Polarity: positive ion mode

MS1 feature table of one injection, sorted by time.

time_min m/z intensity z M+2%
0.14 155.011 2.9e1 - -
0.15 135.945 9.6e0 - -
0.17 139.968 1.6e1 - -
0.19 155.009 2.3e1 - -
0.19 185.984 1.2e1 - -
0.25 135.950 1.1e1 - -
0.27 113.971 5.6e1 - -
0.27 139.973 1.4e1 - -
0.28 142.972 1.5e1 - -
0.28 117.944 1.1e1 - -
0.29 145.970 9.1e0 - -
0.39 113.968 4.2e1 - -
0.39 130.972 2.9e1 - -
0.39 118.945 9.1e0 - -
0.40 112.962 1.0e1 - -
0.41 143.963 1.8e1 - -
0.43 186.969 1.9e1 - -
0.47 158.966 3.4e1 - -
0.52 118.949 1.2e1 - -
0.54 185.993 1.6e1 - -
0.55 130.971 2.7e1 - -
0.60 113.970 4.6e1 - -
0.60 158.970 4.0e1 - -
0.60 128.957 2.1e1 - -
0.61 135.951 9.1e0 - -
0.63 130.975 2.0e1 - -
0.63 186.962 1.4e1 - -
0.64 155.009 2.8e1 - -
0.68 146.168 4.5e1 - -
0.70 100.029 5.2e1 - -
0.70 753.888 3.7e1 - -
0.70 149.961 2.0e1 - -
0.70 866.876 2.0e1 - -
0.71 189.104 5.5e1 - -
0.71 869.851 5.5e1 - -
0.71 870.835 5.1e1 1 -
0.71 481.864 4.5e1 - -
0.71 242.009 3.9e1 - -
0.71 683.845 3.5e1 - -
0.71 116.993 3.2e1 - -
0.71 133.007 3.2e1 - -
0.71 153.039 2.6e1 - -
0.71 115.995 2.5e1 - -
0.71 559.851 2.5e1 - -
0.71 759.850 2.3e1 - -
0.71 113.018 2.2e1 - -
0.71 813.832 2.0e1 - -
0.71 156.027 1.6e1 - -
0.71 771.328 1.4e1 - -
0.72 756.857 5.4e1 - -
0.72 645.869 4.8e1 - -
0.72 582.910 4.7e1 - -
0.72 785.837 4.4e1 - -
0.72 783.843 4.3e1 - -
0.72 703.807 4.3e1 - -
0.72 172.074 3.8e1 - -
0.72 483.867 3.7e1 - -
0.72 680.850 3.5e1 - -
0.72 646.861 3.5e1 - -
0.72 110.314 3.4e1 - -
0.72 899.816 3.4e1 - -
0.72 222.918 2.9e1 - -
0.72 870.346 2.1e1 - -
0.72 105.967 2.1e1 - -
0.72 606.878 2.0e1 - -
0.73 499.916 5.2e1 - -
0.73 558.860 4.8e1 - -
0.73 615.880 4.3e1 - -
0.73 263.946 4.2e1 - -
0.73 105.009 3.5e1 - -
0.73 536.894 2.0e1 - -
0.74 446.845 3.2e1 - -
0.74 327.905 3.2e1 - -
0.74 271.953 2.9e1 - -
0.74 787.832 2.7e1 - -
0.74 124.046 1.7e1 - -
0.80 1312.316 5.4e1 - -
0.85 312.833 3.3e1 - -
0.89 543.139 4.3e1 - -
0.91 117.077 5.6e1 - -
0.92 525.679 3.6e1 - -
0.92 120.073 3.2e1 - -
0.92 115.045 2.5e1 - -
0.93 673.181 5.0e1 - -
0.93 618.248 4.3e1 - -
0.93 381.283 1.4e1 - -
0.94 264.032 5.8e1 - -
0.94 645.175 3.4e1 - -
0.94 175.122 2.6e1 - -
0.94 304.165 2.2e1 - -
0.95 381.561 4.9e1 - -
0.95 576.125 3.7e1 - -
0.95 477.189 3.6e1 - -
0.95 541.154 2.7e1 - -
0.96 1527.374 2.1e1 - -
0.96 455.025 3.6e1 - -
0.96 776.120 3.0e1 - -
0.97 965.204 2.7e1 - -
0.98 265.026 5.2e1 - -
0.98 799.139 4.1e1 - -
